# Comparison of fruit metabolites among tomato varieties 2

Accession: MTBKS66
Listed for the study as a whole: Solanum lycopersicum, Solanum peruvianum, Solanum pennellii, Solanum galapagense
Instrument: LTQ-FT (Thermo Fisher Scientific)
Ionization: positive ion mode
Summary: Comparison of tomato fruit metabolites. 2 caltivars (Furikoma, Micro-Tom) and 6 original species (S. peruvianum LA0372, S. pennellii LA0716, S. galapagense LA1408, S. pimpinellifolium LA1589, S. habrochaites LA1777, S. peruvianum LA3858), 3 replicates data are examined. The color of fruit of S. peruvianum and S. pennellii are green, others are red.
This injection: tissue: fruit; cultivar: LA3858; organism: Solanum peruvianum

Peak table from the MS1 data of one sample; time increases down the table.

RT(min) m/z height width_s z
20.11 700.709 7.0e5 7 3
20.11 525.772 6.5e5 7 2
20.11 534.296 5.2e5 9 2
20.11 1051.070 4.6e5 7 -
20.11 432.351 4.2e5 7 1
20.11 1051.538 2.2e5 13 -
20.11 888.509 1.9e5 7 1
20.11 756.464 1.8e5 7 -
20.11 457.153 1.2e5 33 -
20.11 595.393 1.1e5 7 -
20.11 459.760 1.0e5 9 -
20.14 918.519 1.2e5 7 -
20.14 534.289 8.5e4 13 2
20.14 1050.482 8.4e4 9 1
20.17 535.279 6.8e5 7 -
20.17 446.184 4.3e5 7 -
20.17 464.210 9.2e4 7 -
20.20 540.767 1.3e6 7 2
20.20 624.379 1.0e6 7 -
20.20 1080.536 1.0e6 5 1
20.20 533.262 4.7e5 7 -
20.20 619.213 3.1e5 9 1
20.20 462.324 2.8e5 7 -
20.20 549.283 2.5e5 5 -
20.23 235.181 3.2e5 31 -
20.23 1034.570 1.4e5 7 -
20.26 562.781 1.5e5 8 -
20.33 376.040 3.2e5 36 1
20.36 476.193 6.2e5 8 1
20.36 560.765 1.3e5 8 -
20.36 664.373 1.2e5 12 -
20.40 554.782 7.3e5 8 2
20.40 1109.571 2.7e5 8 -
20.40 653.412 1.7e5 11 -
20.43 1106.552 4.9e5 8 1
20.43 553.776 4.7e5 8 2
20.43 650.394 4.2e5 8 1
20.43 492.189 1.0e5 8 -
20.46 235.181 3.2e5 13 -
20.46 1080.571 1.0e5 6 -
20.49 668.403 9.4e4 15 -
20.52 594.406 5.7e5 8 1
20.52 525.780 5.5e5 6 2
20.52 1050.565 4.8e5 8 1
20.52 518.284 2.1e5 6 -
20.52 526.297 8.8e4 13 -
20.55 517.785 1.1e6 8 -
20.55 578.411 1.1e6 8 1
20.55 1052.583 5.9e5 8 1
20.55 720.044 3.1e5 6 -
20.58 1122.551 2.6e6 9 1
20.58 561.774 2.4e6 9 2
20.58 666.392 1.9e6 9 1
20.58 235.182 3.5e5 18 -
20.58 570.290 1.6e5 8 -
20.62 744.042 4.3e5 7 3
20.65 1108.571 5.7e6 9 1
20.65 652.411 5.3e6 9 1
20.65 739.381 2.2e6 5 3
20.65 457.159 1.1e6 13 1
20.65 554.775 9.4e5 9 2
20.65 563.299 6.1e5 13 2
20.65 490.358 4.5e5 7 1
20.65 473.758 4.3e5 11 -
20.65 946.520 2.5e5 7 1
20.65 1109.541 2.0e5 7 1
20.65 295.104 1.9e5 13 -
20.68 814.472 1.9e5 7 -
20.68 619.216 1.8e5 13 -
20.68 720.381 1.4e5 11 -
20.68 488.763 8.5e4 5 -
20.70 554.783 2.9e6 11 2
20.70 1050.566 4.2e5 7 1
20.70 560.768 1.4e5 7 -
20.70 664.374 1.3e5 5 -
20.73 235.181 3.4e5 5 -
20.73 563.283 1.5e5 13 -
20.73 976.523 1.4e5 9 -
20.76 378.037 3.2e5 20 1
20.76 609.287 2.8e5 83 -
20.83 376.040 3.0e5 26 -
20.89 570.286 1.2e5 17 2
20.92 561.773 5.0e6 11 2
20.92 960.496 1.7e5 8 1
20.95 1122.551 7.0e6 8 1
20.95 666.391 5.9e6 8 1
20.95 748.703 3.1e6 8 3
20.95 457.160 8.5e5 8 1
20.95 561.764 6.5e5 10 2
20.95 504.338 5.1e5 8 1
20.95 376.042 2.5e5 8 -
20.95 378.038 2.4e5 11 -
20.95 235.182 1.9e5 11 -
20.95 754.716 1.2e5 8 -
20.95 295.104 1.1e5 11 -
20.95 562.762 9.6e4 17 -
20.99 142.098 8.6e4 27 -
21.02 480.745 1.1e5 13 2
21.08 606.367 1.8e5 7 -
21.08 531.762 1.6e5 7 -
21.08 1062.521 1.6e5 7 -
21.08 1359.658 1.4e5 9 1
21.08 380.034 9.8e4 17 -
21.14 448.213 1.8e5 8 -
21.18 702.811 2.3e5 8 2
21.18 948.466 2.1e5 8 -
21.21 554.782 2.1e5 8 2
21.27 1046.558 4.3e5 7 1
21.27 590.407 1.9e5 7 1
21.27 523.782 1.6e5 7 2
21.32 378.036 3.6e5 73 1
21.32 235.181 3.5e5 45 -
21.35 448.212 3.1e5 8 -
21.41 505.135 4.5e5 12 1
21.41 723.815 1.0e5 8 2
21.44 951.484 4.6e5 8 1
21.44 1194.564 9.6e4 12 2
21.48 524.771 8.5e4 18 2
21.52 378.037 3.0e5 13 -
21.52 724.823 1.4e5 8 2
21.52 1048.538 1.2e5 21 1
21.52 992.490 1.1e5 8 1
21.52 592.386 1.0e5 21 1
21.55 561.790 1.9e5 6 2
21.55 666.424 1.6e5 6 -
21.55 1122.575 1.5e5 8 -
21.62 609.283 3.3e5 54 1
21.65 376.039 3.7e5 61 -
21.65 810.419 2.0e5 60 2
21.68 235.181 3.7e5 20 1
21.74 507.151 5.8e5 9 1
21.74 1090.549 1.6e5 9 1
21.74 634.397 1.1e5 9 1
21.74 715.817 9.4e4 7 2
21.77 235.181 3.5e5 23 -
21.77 737.415 1.9e5 6 1
21.77 545.777 1.4e5 9 2
21.80 607.321 8.6e4 7 -
21.84 462.192 1.1e5 13 -
21.87 489.141 2.6e5 7 -
21.92 1032.546 2.8e6 9 1
21.92 576.392 1.7e6 9 1
21.92 516.774 1.7e6 9 2
21.92 715.820 3.4e5 7 2
21.92 974.483 2.4e5 7 1
21.92 525.289 1.9e5 9 2
21.92 414.339 1.1e5 7 -
21.92 738.447 8.5e4 9 -
21.92 142.098 8.3e4 12 -
21.95 519.153 2.6e5 5 -
21.98 532.788 4.4e5 7 2
21.98 487.169 9.3e4 10 -
22.01 1064.581 5.8e5 7 1
22.01 555.300 3.4e5 10 1
22.04 546.785 4.2e6 7 2
22.04 1092.572 3.9e6 7 1
22.04 636.414 3.3e6 7 1
22.04 728.719 6.7e5 7 3
22.04 474.362 2.7e5 5 -
22.04 930.522 1.8e5 7 -
22.04 798.475 1.3e5 9 -
22.07 636.400 1.9e5 9 1
22.10 376.040 2.9e5 10 -
22.10 609.287 2.4e5 17 -
22.10 142.098 8.3e4 28 -
22.12 960.527 1.0e6 7 1
22.12 526.295 2.5e5 7 -
22.15 579.409 1.5e6 10 1
22.15 437.257 1.4e5 9 -
22.18 517.783 1.2e7 9 2
22.18 517.776 2.1e6 9 2
22.18 578.399 2.0e6 9 1
22.18 1036.552 3.0e5 9 -
22.18 451.764 2.1e5 7 -
22.18 1034.666 8.2e4 11 -
22.21 1034.570 2.7e7 9 1
22.21 690.047 1.5e7 7 3
22.21 578.410 1.3e7 9 1
22.21 1035.078 6.3e6 9 1
22.21 457.160 2.4e6 9 1
22.21 690.034 1.9e6 7 1
22.21 416.357 9.5e5 9 1
22.21 436.759 7.1e5 9 2
22.21 518.274 7.0e5 11 -
22.21 872.518 6.0e5 12 1
22.21 457.157 5.5e5 24 1
22.21 740.471 5.4e5 11 1
22.21 295.105 3.6e5 9 -
22.21 518.776 2.2e5 9 -
22.21 526.803 2.0e5 16 -
22.21 416.352 2.0e5 11 -
22.21 1035.629 1.8e5 7 -
22.21 269.810 1.7e5 10 -
22.21 539.621 1.6e5 13 -
22.21 215.848 1.1e5 11 -
22.24 1034.489 6.3e5 7 1
22.24 1035.045 4.6e5 7 -
22.24 695.726 3.7e5 9 3
22.24 517.765 3.4e5 9 2
22.24 690.693 3.2e5 9 -
22.24 619.217 2.8e5 11 -
22.24 740.456 1.8e5 7 -
22.24 436.754 1.7e5 7 -
22.24 325.116 1.6e5 9 -
22.24 872.497 1.4e5 9 1
22.24 709.714 1.3e5 11 3
22.27 451.765 1.2e5 5 -
22.30 526.299 4.4e5 16 2
22.30 636.419 3.6e5 13 -
22.33 546.787 4.1e5 7 2
22.36 609.287 2.5e5 7 -
22.42 235.181 3.4e5 17 -
22.42 380.033 9.8e4 20 1
22.47 450.228 1.4e5 7 -
22.50 1004.545 3.6e5 7 1
22.50 502.776 1.9e5 7 2
22.50 489.140 1.6e5 8 1
22.56 330.134 6.0e5 8 1
22.56 378.036 3.5e5 19 1
22.58 376.039 3.7e5 36 -
22.58 235.181 3.6e5 21 1
22.58 1048.572 9.2e4 7 -
22.67 1134.540 1.4e5 7 1
22.70 450.228 1.7e5 7 -
22.73 1069.541 7.3e5 11 2
22.76 810.417 2.0e5 35 1
22.76 617.318 1.5e5 7 -
22.79 378.035 3.6e5 18 1
22.79 609.282 3.4e5 33 1
22.91 577.796 9.5e4 11 2
22.94 1136.558 2.9e6 7 1
22.94 568.781 2.6e6 7 2
22.94 680.404 2.3e6 7 1
22.94 758.377 5.4e5 7 -
22.94 568.770 4.1e5 7 2
22.94 1136.510 3.8e5 7 1
22.94 758.711 3.5e5 7 -
22.94 487.756 1.4e5 5 -
22.94 974.507 1.1e5 7 1
22.97 142.098 8.7e4 5 -
23.02 1048.575 6.2e5 7 1
23.02 592.423 3.6e5 7 1
23.02 524.789 3.3e5 7 2
23.02 457.156 1.1e5 17 -
23.02 533.302 9.2e4 7 -
23.05 519.151 8.6e4 12 -
23.11 235.181 3.4e5 7 1
23.14 380.033 1.1e5 28 1
23.17 1085.992 9.3e4 8 2
23.19 235.181 3.6e5 28 -
23.22 551.176 1.8e5 9 1
23.32 235.181 3.1e5 9 -
23.32 380.032 1.1e5 12 -
23.41 376.039 3.5e5 7 -
23.44 521.165 2.9e5 8 1
23.46 679.297 2.5e5 6 1
23.49 235.181 3.3e5 8 1
23.49 330.134 2.3e5 6 1
23.63 235.181 3.3e5 7 -
23.63 380.033 1.0e5 7 -
23.72 235.180 3.6e5 16 -
23.72 1089.495 1.3e5 8 2
23.72 1089.245 8.4e4 8 2
23.75 300.123 2.2e5 7 -
23.80 300.123 2.0e5 5 -
23.86 343.102 1.6e5 7 -
23.93 551.176 9.5e4 8 -
24.02 235.180 3.7e5 30 -
24.02 638.223 1.1e5 9 1
24.08 608.212 2.6e5 9 1
24.22 330.133 4.1e5 8 1
24.33 608.212 1.1e5 9 1
24.33 638.223 8.8e4 10 -
24.36 235.181 3.0e5 9 -
24.42 235.180 3.3e5 13 -
24.42 380.032 1.2e5 84 -
24.65 235.180 3.5e5 16 -
24.86 235.180 3.5e5 40 -
24.99 207.159 8.8e4 5 -
25.02 224.186 1.6e5 9 1
25.07 224.186 1.5e5 10 1
25.07 284.128 1.0e5 5 -
25.10 235.181 3.3e5 12 1
25.38 235.180 3.6e5 28 -
25.53 314.138 3.4e5 9 1
25.65 619.207 1.7e5 10 1
25.65 965.457 1.6e5 8 1
25.75 284.128 1.5e5 7 1
26.01 235.180 3.5e5 44 -
26.19 314.138 4.2e5 9 1
26.19 627.269 8.8e4 9 1
26.28 235.181 3.1e5 7 -
26.52 235.180 3.7e5 42 1
26.85 235.181 3.4e5 8 -
27.29 235.180 3.5e5 18 -
27.47 235.180 3.6e5 34 -
27.89 235.181 3.4e5 11 -
28.11 235.181 3.5e5 9 1
28.18 235.180 3.9e5 24 1
28.46 235.180 3.5e5 17 -
28.85 235.180 3.8e5 42 -
29.00 235.181 3.4e5 9 1
29.31 235.180 3.7e5 10 1
29.44 380.032 1.1e5 13 -
29.55 235.181 3.6e5 8 -
29.97 235.180 3.8e5 40 -
30.25 235.180 3.8e5 28 -
30.32 235.181 3.9e5 7 -
30.34 316.284 6.5e5 9 1
30.54 235.180 3.7e5 21 -
30.92 235.181 3.5e5 8 -
31.07 235.180 4.0e5 36 -
31.28 235.181 3.6e5 7 1
31.48 318.300 8.5e5 9 1
31.48 235.181 3.6e5 7 1
31.57 235.180 3.9e5 32 1
31.92 380.032 1.4e5 110 -
32.09 235.180 4.5e5 36 1
32.44 235.180 4.2e5 13 -
32.71 235.180 4.4e5 24 1
33.07 235.180 4.4e5 19 -
33.33 235.181 4.1e5 8 -
33.90 235.180 4.8e5 59 1
33.90 380.032 1.5e5 59 1
33.90 609.270 8.3e4 64 -
33.93 266.233 1.4e5 14 -
34.11 266.232 5.2e5 19 1
34.11 249.206 4.2e5 17 1
34.11 387.180 9.1e4 10 1
34.36 235.181 4.1e5 13 1
34.39 266.233 1.9e5 16 -
34.47 253.085 6.1e6 11 1
34.47 254.089 9.2e5 13 1
34.47 505.164 8.8e5 10 1
34.52 235.180 4.7e5 13 -
34.63 254.089 1.3e5 8 -
34.68 235.180 4.2e5 6 1
34.73 476.277 1.0e5 10 1
34.81 235.180 4.7e5 23 -
34.99 235.181 4.3e5 10 1
35.10 235.180 5.0e5 21 1
35.10 380.032 1.4e5 7 -
35.16 235.181 4.8e5 9 1
35.16 380.032 1.6e5 7 -
35.37 235.180 5.1e5 22 -
35.92 376.038 5.5e5 758 1
35.92 235.181 5.1e5 16 -
35.92 380.032 1.4e5 14 -
35.95 518.324 1.9e5 10 1
36.09 380.032 1.5e5 22 -
36.09 811.419 1.0e5 1466 -
36.12 235.180 5.3e5 45 -
36.24 376.039 4.8e5 6 1
36.26 327.008 1.2e5 15 1
36.37 380.032 1.5e5 14 1
36.52 376.039 4.7e5 7 -
36.64 235.180 5.3e5 26 -
36.64 518.325 1.0e5 12 1
36.94 235.181 4.8e5 8 1
37.00 235.180 5.2e5 25 1
37.11 235.180 5.2e5 13 -
37.11 478.293 4.0e5 10 1
37.14 376.039 4.6e5 6 1
37.54 235.181 4.7e5 9 -
37.67 376.039 4.8e5 9 -
37.81 478.293 2.4e5 10 1
37.86 376.039 5.3e5 7 -
37.92 235.180 5.5e5 33 1
37.92 376.038 5.4e5 120 1
37.97 235.181 5.1e5 7 1
38.00 415.210 4.1e5 8 1
38.03 378.037 3.9e5 7 -
38.03 432.239 1.6e5 13 1
38.03 846.444 1.2e5 10 1
38.03 790.244 9.0e4 13 1
38.06 415.212 4.4e5 10 1
38.06 1023.487 1.1e5 13 1
38.17 235.180 5.6e5 17 -
38.32 378.036 5.5e5 7 -
38.38 758.570 6.5e5 493 1
38.38 378.035 5.6e5 38 -
38.38 609.270 1.1e5 256 1
38.38 377.042 8.8e4 21 1
38.40 610.286 2.1e5 362 1
38.46 376.038 5.6e5 36 -
38.72 378.035 5.3e5 26 -
38.80 520.340 6.7e5 12 1
38.90 376.038 5.4e5 40 -
38.92 235.181 5.0e5 8 -
39.30 376.038 5.5e5 32 -
39.36 378.036 5.4e5 18 1
39.64 520.340 4.4e5 14 1
39.80 377.042 8.4e4 30 -
39.96 376.039 5.2e5 6 1
39.96 454.293 2.9e5 11 1
40.01 235.181 6.0e5 110 1
40.01 376.038 5.6e5 32 -
40.04 311.222 1.5e5 10 1
40.07 380.033 1.7e5 253 1
40.15 378.036 4.8e5 10 -
